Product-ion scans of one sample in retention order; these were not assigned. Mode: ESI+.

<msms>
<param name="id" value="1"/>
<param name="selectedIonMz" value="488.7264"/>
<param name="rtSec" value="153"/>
<peak_mz>120.0796 255.1443 343.2082 276.1315 177.0999 121.0834 175.1184 458.2382 272.1713 173.0515</peak_mz>
<h>100 21 14 10 9 9 9 9 8 7</h>
</msms>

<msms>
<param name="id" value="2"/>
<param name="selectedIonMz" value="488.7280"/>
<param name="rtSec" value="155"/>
<peak_mz>120.0794 343.2106 255.1432 276.1306 177.1018 459.2495 129.0637 207.0969 201.1207 272.1728</peak_mz>
<h>100 23 21 13 11 9 9 9 8 8</h>
</msms>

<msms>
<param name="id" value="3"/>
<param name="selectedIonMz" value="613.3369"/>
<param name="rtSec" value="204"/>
<peak_mz>613.3394 187.1425 482.2613 286.1268 129.1003</peak_mz>
<h>100 12 4 3 3</h>
</msms>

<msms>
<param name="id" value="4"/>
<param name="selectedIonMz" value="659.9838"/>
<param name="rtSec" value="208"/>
<peak_mz>657.3660 658.3708 570.7673</peak_mz>
<h>100 31 5</h>
</msms>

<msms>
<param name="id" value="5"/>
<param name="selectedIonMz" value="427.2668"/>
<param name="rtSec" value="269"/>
<peak_mz>427.2634 331.2136 405.0263 173.1207 137.0577</peak_mz>
<h>100 6 6 6 5</h>
</msms>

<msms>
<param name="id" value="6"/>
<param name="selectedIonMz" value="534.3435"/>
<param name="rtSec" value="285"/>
<peak_mz>362.2312 363.2369 344.2221 364.2409 345.2245 193.0833 309.2031 205.0903 534.3508 229.0765</peak_mz>
<h>100 23 20 7 6 4 4 3 3 3</h>
</msms>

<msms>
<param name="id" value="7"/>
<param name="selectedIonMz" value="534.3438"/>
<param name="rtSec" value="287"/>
<peak_mz>362.2325 465.2513 447.2397 363.2361 429.2368 344.2200 466.2499 534.3480 448.2468 449.2393</peak_mz>
<h>100 47 43 21 13 11 11 9 8 6</h>
</msms>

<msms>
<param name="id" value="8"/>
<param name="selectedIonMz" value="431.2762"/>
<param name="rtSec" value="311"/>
<peak_mz>431.2772 429.2554 280.9490 163.1130 330.8218</peak_mz>
<h>100 11 5 5 5</h>
</msms>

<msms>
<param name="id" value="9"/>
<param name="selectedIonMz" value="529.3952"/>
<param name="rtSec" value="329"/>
<peak_mz>475.3632 337.2514 139.1177 319.2402 476.3687 338.2547 227.1416 221.1600 209.1300 213.1644</peak_mz>
<h>100 81 55 32 25 23 18 18 18 16</h>
</msms>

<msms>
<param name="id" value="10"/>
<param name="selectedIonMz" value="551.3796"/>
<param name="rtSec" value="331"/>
<peak_mz>551.3802 413.2700 549.3555 419.1927 533.3779 549.3026 181.0837 293.2140</peak_mz>
<h>100 15 9 6 6 6 5 4</h>
</msms>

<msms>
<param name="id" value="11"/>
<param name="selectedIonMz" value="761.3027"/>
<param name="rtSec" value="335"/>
<peak_mz>299.1385 184.0725 300.1418 475.1742 293.2085 476.1699 544.9894 759.5002</peak_mz>
<h>100 46 31 30 16 16 6 6</h>
</msms>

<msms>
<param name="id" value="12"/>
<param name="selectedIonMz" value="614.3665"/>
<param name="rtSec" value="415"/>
<peak_mz>341.3049 158.0796 176.0916 342.3087 122.0578 560.3297 542.3198 220.0360 140.0688 294.0709</peak_mz>
<h>100 33 27 20 17 12 12 11 9 8</h>
</msms>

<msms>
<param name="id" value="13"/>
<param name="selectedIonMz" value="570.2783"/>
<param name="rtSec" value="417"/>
<peak_mz>465.2334 483.2453 466.2397 484.2458 570.2846 124.9358 485.2611 365.1589 181.0792 237.1104</peak_mz>
<h>100 94 23 20 17 14 10 7 6 6</h>
</msms>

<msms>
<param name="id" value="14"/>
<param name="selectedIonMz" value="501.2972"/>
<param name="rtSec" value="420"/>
<peak_mz>461.2630 341.3046 443.2528 195.0019 462.2666 120.9644 342.3073 381.2984 145.9973 176.9908</peak_mz>
<h>100 46 16 13 13 6 6 5 4 4</h>
</msms>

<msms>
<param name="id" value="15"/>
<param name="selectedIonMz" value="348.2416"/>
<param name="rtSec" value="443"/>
<peak_mz>311.1890 293.1780 329.1999 131.0004 312.1902 149.0101 223.0474 112.0266 294.1826 313.1936</peak_mz>
<h>100 70 59 40 24 24 14 12 10 8</h>
</msms>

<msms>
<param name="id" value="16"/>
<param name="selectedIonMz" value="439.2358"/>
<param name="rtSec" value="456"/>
<peak_mz>337.2035 319.1941 338.2095 320.1987 437.1900 355.2138 437.2371 339.2124 251.1266 249.1107</peak_mz>
<h>100 49 24 11 8 7 4 4 3 3</h>
</msms>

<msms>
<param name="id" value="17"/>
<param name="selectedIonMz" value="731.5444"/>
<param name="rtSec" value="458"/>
<peak_mz>184.0728 377.2672 378.2707 185.0739 216.9251 193.1201</peak_mz>
<h>100 32 11 6 6 4</h>
</msms>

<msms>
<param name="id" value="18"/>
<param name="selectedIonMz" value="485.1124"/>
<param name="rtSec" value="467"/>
<peak_mz>485.1135 353.2650 123.0415 225.0476</peak_mz>
<h>100 3 3 2</h>
</msms>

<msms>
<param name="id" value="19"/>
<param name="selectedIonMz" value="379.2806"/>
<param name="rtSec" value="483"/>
<peak_mz>379.2812 129.0466 339.2193 363.3138 340.2186 145.0407 113.0148 111.0369 127.0328 321.1292</peak_mz>
<h>100 23 21 12 12 10 9 8 7 6</h>
</msms>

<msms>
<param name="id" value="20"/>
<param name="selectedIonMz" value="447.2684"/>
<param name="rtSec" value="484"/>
<peak_mz>379.2821 380.2820 90.9753 182.9476 123.0384 355.1950 184.9499 327.2250 165.0904 179.0651</peak_mz>
<h>100 28 11 9 8 8 7 6 4 4</h>
</msms>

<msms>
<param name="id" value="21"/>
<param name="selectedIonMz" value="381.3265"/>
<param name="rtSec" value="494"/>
<peak_mz>381.3261 111.0364 129.0453 145.0412 127.0311 365.3029</peak_mz>
<h>100 27 21 19 13 10</h>
</msms>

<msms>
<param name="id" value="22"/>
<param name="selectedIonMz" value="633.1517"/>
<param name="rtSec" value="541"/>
<peak_mz>633.1502 226.9503 158.9628 357.0672 294.8658 362.8543 90.9765 252.8887 200.9495 174.9521</peak_mz>
<h>100 12 8 4 3 2 2 2 2 2</h>
</msms>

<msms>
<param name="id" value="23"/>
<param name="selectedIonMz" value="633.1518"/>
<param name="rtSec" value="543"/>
<peak_mz>633.1505 226.9497 158.9621 137.0571 226.8730 311.1422 291.9020</peak_mz>
<h>100 34 22 8 7 5 4</h>
</msms>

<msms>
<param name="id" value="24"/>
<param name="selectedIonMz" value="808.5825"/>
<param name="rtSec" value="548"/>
<peak_mz>808.5828 146.9808 184.0723 749.5120 625.5149 626.5218 603.5338 750.5114 751.5276 627.5282</peak_mz>
<h>100 85 67 64 55 29 24 23 14 9</h>
</msms>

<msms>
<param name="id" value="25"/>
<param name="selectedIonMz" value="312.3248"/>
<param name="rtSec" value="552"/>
<peak_mz>312.3264 184.8875 293.2391 144.1336 102.0902</peak_mz>
<h>100 18 7 5 5</h>
</msms>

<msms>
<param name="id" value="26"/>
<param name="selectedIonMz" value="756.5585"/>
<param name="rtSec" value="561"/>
<peak_mz>184.0721 756.5624 226.9510 125.0000 216.9224 185.0763 352.8949 146.9790 200.9527</peak_mz>
<h>100 10 7 4 4 3 3 3 2</h>
</msms>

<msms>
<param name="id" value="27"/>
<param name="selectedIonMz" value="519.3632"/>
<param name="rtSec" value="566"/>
<peak_mz>225.1078 519.3571 226.1144 184.8871 216.9203 90.9745 190.9230 317.2375 249.9104 237.1056</peak_mz>
<h>100 15 13 12 10 9 6 6 5 5</h>
</msms>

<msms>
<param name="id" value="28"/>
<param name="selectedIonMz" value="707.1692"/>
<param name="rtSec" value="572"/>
<peak_mz>707.1687 226.9496 200.9480 158.9622 216.9225 123.0378 132.9845 368.8879 336.9271 232.9108</peak_mz>
<h>100 12 6 6 4 3 3 3 3 2</h>
</msms>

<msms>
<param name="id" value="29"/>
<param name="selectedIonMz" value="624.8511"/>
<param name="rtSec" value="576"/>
<peak_mz>622.0283 623.0322 540.0041 226.9514 216.9231 158.9632 477.9926 90.9762 200.9525 475.9929</peak_mz>
<h>100 15 13 13 6 5 4 4 3 3</h>
</msms>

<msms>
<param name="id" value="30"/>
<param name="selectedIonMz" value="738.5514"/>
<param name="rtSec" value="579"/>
<peak_mz>738.5512 164.9198 200.9529 226.9507 184.0734 158.9637 216.9226 326.8196 736.5111 735.4965</peak_mz>
<h>100 3 2 2 2 2 1 1 1 1</h>
</msms>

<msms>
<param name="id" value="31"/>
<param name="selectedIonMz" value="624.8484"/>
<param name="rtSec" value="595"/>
<peak_mz>622.0302 226.9496 623.0325 216.9220 540.0090 158.9634 200.9506 558.0147 218.9204 477.9871</peak_mz>
<h>100 19 16 11 10 8 6 5 4 4</h>
</msms>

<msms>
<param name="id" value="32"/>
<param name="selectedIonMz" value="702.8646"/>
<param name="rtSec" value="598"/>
<peak_mz>226.9503 158.9624 362.9256 200.9505 90.9760 294.9424 227.9533 430.9142 184.0707 216.9194</peak_mz>
<h>100 23 18 14 9 7 6 6 5 5</h>
</msms>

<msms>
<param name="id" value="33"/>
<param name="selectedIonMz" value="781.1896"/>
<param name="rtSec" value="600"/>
<peak_mz>781.1891 184.0725 226.9509 146.9809 599.5070 310.9235 158.9621 216.9206 200.9563 123.0398</peak_mz>
<h>100 50 22 13 8 8 8 7 6 6</h>
</msms>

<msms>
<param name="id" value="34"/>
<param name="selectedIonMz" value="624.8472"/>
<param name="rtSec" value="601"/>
<peak_mz>622.0287 226.9500 216.9225 623.0287 158.9635 540.0058 200.9502 477.9925 218.9202 90.9762</peak_mz>
<h>100 31 25 19 16 10 9 9 8 7</h>
</msms>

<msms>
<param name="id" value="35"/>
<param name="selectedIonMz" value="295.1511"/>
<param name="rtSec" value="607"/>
<peak_mz>90.9762 158.9627 237.1093 179.0661 295.1511 293.1334 235.0937 236.1003</peak_mz>
<h>100 40 17 11 9 8 5 5</h>
</msms>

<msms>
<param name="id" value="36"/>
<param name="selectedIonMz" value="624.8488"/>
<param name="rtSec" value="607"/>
<peak_mz>622.0284 226.9509 216.9214 158.9635 623.0302 200.9504 540.0066 90.9753 477.9939 123.0424</peak_mz>
<h>100 29 22 19 18 15 10 6 5 4</h>
</msms>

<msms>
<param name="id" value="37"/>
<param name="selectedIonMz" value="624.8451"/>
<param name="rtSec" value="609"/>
<peak_mz>622.0283 226.9490 216.9209 623.0330 158.9620 540.0071 200.9503 218.9184 90.9740 352.8967</peak_mz>
<h>100 36 22 19 16 10 9 9 7 5</h>
</msms>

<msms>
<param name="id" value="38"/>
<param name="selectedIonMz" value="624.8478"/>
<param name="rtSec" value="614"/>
<peak_mz>622.0301 226.9501 216.9222 623.0306 158.9632 540.0021 90.9758 200.9512 218.9176 558.0178</peak_mz>
<h>100 39 27 21 20 14 11 10 6 4</h>
</msms>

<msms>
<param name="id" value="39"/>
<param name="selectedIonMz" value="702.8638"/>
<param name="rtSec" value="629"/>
<peak_mz>226.9505 158.9629 362.9245 123.0404 216.9204 671.3875 430.9130 197.0765 90.9764 181.0849</peak_mz>
<h>100 25 15 9 8 7 7 6 6 6</h>
</msms>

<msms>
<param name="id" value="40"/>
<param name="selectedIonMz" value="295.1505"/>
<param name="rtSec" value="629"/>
<peak_mz>90.9758 158.9629 237.1075 179.0671 295.1504 293.1361 226.9459 235.0943 223.0929 293.1751</peak_mz>
<h>100 52 23 19 17 12 11 10 8 7</h>
</msms>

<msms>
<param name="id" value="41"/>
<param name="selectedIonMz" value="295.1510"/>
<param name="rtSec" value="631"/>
<peak_mz>90.9757 158.9631 179.0668 237.1089 293.1353 235.1300 193.0834 226.9499 177.0844 235.0875</peak_mz>
<h>100 27 14 10 5 4 4 4 4 4</h>
</msms>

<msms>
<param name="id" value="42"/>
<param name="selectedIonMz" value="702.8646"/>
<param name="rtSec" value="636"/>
<peak_mz>226.9497 158.9623 362.9251 90.9755 216.9220 430.9086 294.9363 200.9508 218.9200 227.9522</peak_mz>
<h>100 26 16 11 8 7 7 4 3 3</h>
</msms>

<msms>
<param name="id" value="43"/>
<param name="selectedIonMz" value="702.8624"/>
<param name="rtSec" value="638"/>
<peak_mz>226.9498 158.9626 362.9246 216.9203 90.9756 430.9113 237.1081 294.9368 227.9545 123.0397</peak_mz>
<h>100 23 15 9 7 7 6 4 4 4</h>
</msms>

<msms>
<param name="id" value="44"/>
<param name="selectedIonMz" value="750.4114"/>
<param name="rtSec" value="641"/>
<peak_mz>709.3813 711.3823 710.3848 712.3831 226.9499 216.9215 218.9174 158.9633 352.8989 713.3860</peak_mz>
<h>100 53 48 22 17 14 4 4 3 3</h>
</msms>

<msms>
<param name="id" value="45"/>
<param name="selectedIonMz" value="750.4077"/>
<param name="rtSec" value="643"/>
<peak_mz>709.3809 711.3808 710.3866 712.3805 226.9506 216.9217 158.9622 713.3841 218.9181</peak_mz>
<h>100 53 44 20 14 11 4 3 3</h>
</msms>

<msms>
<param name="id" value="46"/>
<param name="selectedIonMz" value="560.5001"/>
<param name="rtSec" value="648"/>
<peak_mz>560.5018 218.9181 226.9520 158.9623 216.9206 82.9454 90.9761 179.0651 200.9500 217.9268</peak_mz>
<h>100 29 24 24 17 13 8 7 6 6</h>
</msms>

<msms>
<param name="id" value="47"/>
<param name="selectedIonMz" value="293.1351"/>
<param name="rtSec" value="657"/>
<peak_mz>90.9758 158.9625 237.1075 179.0663 226.9513 291.1561 235.1035 207.1046 223.0943</peak_mz>
<h>100 27 11 10 9 4 4 3 3</h>
</msms>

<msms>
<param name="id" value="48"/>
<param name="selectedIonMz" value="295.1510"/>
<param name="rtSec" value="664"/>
<peak_mz>90.9762 158.9630 226.9497 237.1107 179.0650 221.1132 293.1381 123.0413 235.0943 123.0779</peak_mz>
<h>100 36 13 11 11 5 4 4 4 3</h>
</msms>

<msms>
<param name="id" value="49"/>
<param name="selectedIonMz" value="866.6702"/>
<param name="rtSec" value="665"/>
<peak_mz>866.6704 226.9503 158.9634 200.9513 216.9235 218.9188 294.9367 394.8877 123.0433 362.9236</peak_mz>
<h>100 15 6 6 5 3 2 2 2 2</h>
</msms>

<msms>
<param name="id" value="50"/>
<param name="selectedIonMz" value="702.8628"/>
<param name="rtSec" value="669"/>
<peak_mz>226.9505 158.9626 362.9249 216.9202 430.9096 90.9764 294.9377 137.0584 227.9532 181.0874</peak_mz>
<h>100 29 16 7 6 6 5 4 4 3</h>
</msms>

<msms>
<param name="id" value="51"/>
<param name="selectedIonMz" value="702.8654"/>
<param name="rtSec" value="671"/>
<peak_mz>226.9506 158.9625 362.9267 216.9224 294.9375 90.9751 227.9548 430.9152 123.0402 295.1555</peak_mz>
<h>100 23 16 7 6 5 4 4 3 3</h>
</msms>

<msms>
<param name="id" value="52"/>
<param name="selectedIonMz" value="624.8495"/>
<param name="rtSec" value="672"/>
<peak_mz>622.0289 226.9498 216.9212 158.9627 623.0356 90.9755 200.9510 540.0065 218.9178 352.8990</peak_mz>
<h>100 57 41 19 16 15 13 11 11 9</h>
</msms>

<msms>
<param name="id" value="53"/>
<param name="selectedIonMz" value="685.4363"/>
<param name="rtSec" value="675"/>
<peak_mz>685.4361 226.9516</peak_mz>
<h>100 1</h>
</msms>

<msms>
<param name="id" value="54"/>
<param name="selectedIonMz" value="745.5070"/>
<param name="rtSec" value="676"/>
<peak_mz>83.0595 200.9511 226.9510 336.9264 685.4371 216.9212 709.3799 686.4433 158.9631 404.9177</peak_mz>
<h>100 81 42 41 36 22 21 19 15 12</h>
</msms>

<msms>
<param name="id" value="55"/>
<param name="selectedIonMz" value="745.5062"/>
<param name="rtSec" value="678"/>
<peak_mz>200.9512 83.0596 226.9497 336.9247 216.9200 709.3837 404.9128 158.9643 685.4455 132.9863</peak_mz>
<h>100 74 67 42 42 36 26 21 17 11</h>
</msms>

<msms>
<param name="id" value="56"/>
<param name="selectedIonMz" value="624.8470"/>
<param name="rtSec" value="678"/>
<peak_mz>622.0286 226.9495 216.9228 158.9635 200.9522 623.0291 540.0070 218.9190 90.9742 123.0401</peak_mz>
<h>100 62 41 30 18 16 15 11 8 6</h>
</msms>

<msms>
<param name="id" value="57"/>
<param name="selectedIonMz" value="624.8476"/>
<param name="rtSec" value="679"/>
<peak_mz>622.0293 226.9507 216.9213 158.9624 623.0324 200.9521 218.9180 540.0027 90.9767 558.0162</peak_mz>
<h>100 46 33 30 14 13 10 9 8 7</h>
</msms>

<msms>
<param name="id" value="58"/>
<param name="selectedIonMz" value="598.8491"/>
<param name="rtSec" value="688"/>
<peak_mz>200.9505 158.9630 190.9218 226.9507 123.0411 216.9221 597.3066 328.8965 237.1077 90.9746</peak_mz>
<h>100 18 14 13 12 10 8 8 7 7</h>
</msms>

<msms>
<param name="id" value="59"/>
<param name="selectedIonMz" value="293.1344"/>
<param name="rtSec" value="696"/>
<peak_mz>90.9758 158.9614 237.1082 179.0674 293.1328 226.9506 123.0776 291.1172 181.0865 235.1300</peak_mz>
<h>100 26 18 13 9 8 6 5 5 4</h>
</msms>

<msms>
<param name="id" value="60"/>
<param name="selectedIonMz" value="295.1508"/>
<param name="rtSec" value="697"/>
<peak_mz>90.9756 158.9637 226.9498 179.0656 235.0915 237.1056 195.0992 235.1306 295.1498 137.0953</peak_mz>
<h>100 34 17 16 11 10 9 6 5 5</h>
</msms>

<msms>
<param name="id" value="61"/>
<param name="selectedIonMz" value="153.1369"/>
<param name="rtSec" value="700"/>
<peak_mz>153.1373 96.0794 123.0952 98.0831</peak_mz>
<h>100 14 4 4</h>
</msms>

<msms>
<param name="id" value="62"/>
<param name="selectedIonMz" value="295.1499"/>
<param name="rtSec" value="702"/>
<peak_mz>90.9756 158.9630 237.1086 179.0683 293.1359 295.1481 235.1279 293.1848 191.1056 226.9488</peak_mz>
<h>100 31 20 15 13 6 6 4 4 3</h>
</msms>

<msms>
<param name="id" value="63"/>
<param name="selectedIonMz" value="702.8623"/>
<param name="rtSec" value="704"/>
<peak_mz>226.9511 158.9623 216.9217 362.9264 90.9759 430.9102 294.9370 227.9546 200.9529 295.1514</peak_mz>
<h>100 19 10 10 8 7 6 5 4 3</h>
</msms>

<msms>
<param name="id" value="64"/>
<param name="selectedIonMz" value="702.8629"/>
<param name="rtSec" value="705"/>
<peak_mz>226.9500 158.9614 362.9249 216.9203 430.9139 90.9743 137.0548 218.9170 123.0414 294.9369</peak_mz>
<h>100 32 16 7 7 6 4 4 4 3</h>
</msms>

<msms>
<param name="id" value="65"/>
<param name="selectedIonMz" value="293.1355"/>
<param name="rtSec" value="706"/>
<peak_mz>90.9759 158.9638 226.9465 179.0663 237.1112 293.1354 235.0932 123.0381 291.1592 195.0977</peak_mz>
<h>100 43 14 13 13 12 8 8 7 5</h>
</msms>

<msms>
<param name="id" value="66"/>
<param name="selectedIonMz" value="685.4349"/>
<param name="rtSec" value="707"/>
<peak_mz>685.4360 216.9223 226.9496 158.9632 218.9174 208.8910 90.9752 197.0760 342.8692 200.9516</peak_mz>
<h>100 51 45 21 14 11 9 7 6 5</h>
</msms>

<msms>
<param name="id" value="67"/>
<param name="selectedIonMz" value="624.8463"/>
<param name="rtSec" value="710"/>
<peak_mz>622.0280 226.9507 216.9221 158.9636 218.9187 90.9760 623.0344 200.9522 540.0057 352.8997</peak_mz>
<h>100 77 46 22 17 13 13 10 8 5</h>
</msms>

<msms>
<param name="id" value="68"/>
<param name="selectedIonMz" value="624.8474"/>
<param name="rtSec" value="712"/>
<peak_mz>622.0302 226.9503 216.9224 158.9624 623.0288 200.9506 218.9165 90.9755 540.0054 477.9842</peak_mz>
<h>100 58 37 30 16 12 11 10 10 5</h>
</msms>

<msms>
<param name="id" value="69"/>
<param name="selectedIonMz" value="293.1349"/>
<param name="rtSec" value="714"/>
<peak_mz>90.9757 158.9623 179.0656 237.1083 226.9489 291.1526 123.0397 205.0849 293.1324 235.0954</peak_mz>
<h>100 36 14 7 6 6 5 4 4 4</h>
</msms>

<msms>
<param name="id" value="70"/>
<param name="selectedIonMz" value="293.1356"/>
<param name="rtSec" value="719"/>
<peak_mz>90.9754 158.9634 226.9507 237.1085 123.0401 293.1358 291.1541 179.0661 207.1011 235.0910</peak_mz>
<h>100 25 12 8 7 6 5 5 4 4</h>
</msms>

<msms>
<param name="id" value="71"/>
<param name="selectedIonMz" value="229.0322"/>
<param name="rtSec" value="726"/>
<peak_mz>162.9913 164.9891 172.9871 174.9853 144.9804 163.9943 173.9886 165.9931 211.1293 229.0317</peak_mz>
<h>100 65 51 35 5 5 5 4 4 3</h>
</msms>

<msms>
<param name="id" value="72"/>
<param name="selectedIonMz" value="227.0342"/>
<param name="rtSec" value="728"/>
<peak_mz>162.9915 172.9870 164.9898 174.9851 144.9810 163.9942 227.0338 146.9790</peak_mz>
<h>100 57 34 17 8 3 3 2</h>
</msms>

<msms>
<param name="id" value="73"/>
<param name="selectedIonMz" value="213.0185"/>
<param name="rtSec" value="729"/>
<peak_mz>162.9917 172.9880 164.9907 148.9753 174.9858 158.9707 111.0367 129.0467 91.0541 144.9791</peak_mz>
<h>100 50 35 30 22 15 15 13 12 10</h>
</msms>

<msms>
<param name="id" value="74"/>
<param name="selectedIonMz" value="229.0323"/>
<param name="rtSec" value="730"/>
<peak_mz>162.9915 164.9897 172.9868 174.9850 144.9818 163.9947 146.9802 173.9907 227.0341 118.9662</peak_mz>
<h>100 55 51 29 8 7 4 4 2 2</h>
</msms>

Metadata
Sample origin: Mus musculus
MS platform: maXis
Preparation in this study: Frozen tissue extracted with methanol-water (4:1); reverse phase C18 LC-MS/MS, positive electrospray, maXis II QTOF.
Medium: protein restricted
Method: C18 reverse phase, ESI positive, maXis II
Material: small intestine
Sex: male
Extract: methanol-water (4:1)
Treatment: gavage of labeled Leu-CA
Latitude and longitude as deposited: 32.88 N, 117.23 W
Study: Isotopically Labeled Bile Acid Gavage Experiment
